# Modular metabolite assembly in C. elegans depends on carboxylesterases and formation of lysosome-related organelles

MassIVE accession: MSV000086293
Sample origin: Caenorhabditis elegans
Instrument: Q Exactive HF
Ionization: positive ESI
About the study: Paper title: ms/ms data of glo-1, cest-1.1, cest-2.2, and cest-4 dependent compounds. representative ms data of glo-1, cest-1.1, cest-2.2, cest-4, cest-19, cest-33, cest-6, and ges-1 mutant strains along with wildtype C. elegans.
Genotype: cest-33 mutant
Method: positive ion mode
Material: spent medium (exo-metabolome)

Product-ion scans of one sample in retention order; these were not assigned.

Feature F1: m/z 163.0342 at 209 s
strong (>30%): 163.0342 62.9820
medium (5-30%): 139.9822 116.9628 107.0656 104.9877 98.9822 89.0578 85.0272 84.9585 80.9445 69.0337 57.0703 55.0546
weak (<5%): 135.0794 116.9938 115.9507 107.0808 107.0445 101.0910 93.0665 79.0543

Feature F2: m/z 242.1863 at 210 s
strong (>30%): 242.1862
medium (5-30%): 198.1601 129.1003 114.0880
weak (<5%): 99.0873 85.0748 72.0809 72.0445

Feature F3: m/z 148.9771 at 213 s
strong (>30%): 125.9148 121.0259 107.9013 93.0666 86.0951 65.0389
medium (5-30%): 121.0369 79.0543 75.9567 74.0512 72.8840 69.0702 66.9151 59.9330 57.9755 55.0182

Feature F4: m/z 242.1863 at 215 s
strong (>30%): 242.1863 198.1601
medium (5-30%): 129.1004 114.0881 85.0748
weak (<5%): 99.0873 72.0809 72.0445

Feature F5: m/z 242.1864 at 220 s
strong (>30%): 242.1862 198.1601
medium (5-30%): 129.1003 114.0880 85.0748
weak (<5%): 100.0712 99.0873 72.0809 72.0445

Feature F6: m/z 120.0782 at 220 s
strong (>30%): 120.0782 103.0489
medium (5-30%): 93.0665
weak (<5%): 118.0617 92.0468 91.0516 53.0390

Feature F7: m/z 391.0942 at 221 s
strong (>30%): 391.0941 149.0234
medium (5-30%): 244.0255 86.0952 71.0857
weak (<5%): 367.9741 332.0292 299.0317 258.9969 223.8322 210.0501 167.0341 149.0712 140.0684 120.0783 117.9841 114.0880 100.0712 84.0796 72.0809 57.0702 56.9652

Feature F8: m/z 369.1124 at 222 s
strong (>30%): 325.2000 222.0437 56.9652
medium (5-30%): 369.1124 240.0543 220.1422 204.0335 198.1602 183.0330 178.0539 176.0383 114.0881 100.0713 90.9740 86.0952 85.0749 84.0796 72.9599
weak (<5%): 208.0284 201.0438 171.1493 72.0809

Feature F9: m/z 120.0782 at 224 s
strong (>30%): 120.0782 103.0490
medium (5-30%): 93.0665
weak (<5%): 118.0617 116.0589 97.0497 95.0457 91.0516 88.0799 75.9879 68.9230 60.9977 53.0390

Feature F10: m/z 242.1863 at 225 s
strong (>30%): 242.1864 198.1602
medium (5-30%): 129.1004 114.0881
weak (<5%): 143.1180 100.0713 99.0873 85.0748 72.0809 72.0446

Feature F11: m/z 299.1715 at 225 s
strong (>30%): 169.1336 100.0713
medium (5-30%): 299.1715 131.0443 114.0881
weak (<5%): 281.1609 249.1348 240.1345 190.0975 169.0608 84.0796 72.0809 72.0445 70.0653

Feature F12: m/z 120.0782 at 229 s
strong (>30%): 120.0782 103.0490
medium (5-30%): 93.0666
weak (<5%): 118.0617 91.0516 68.9376 57.9870 53.0390
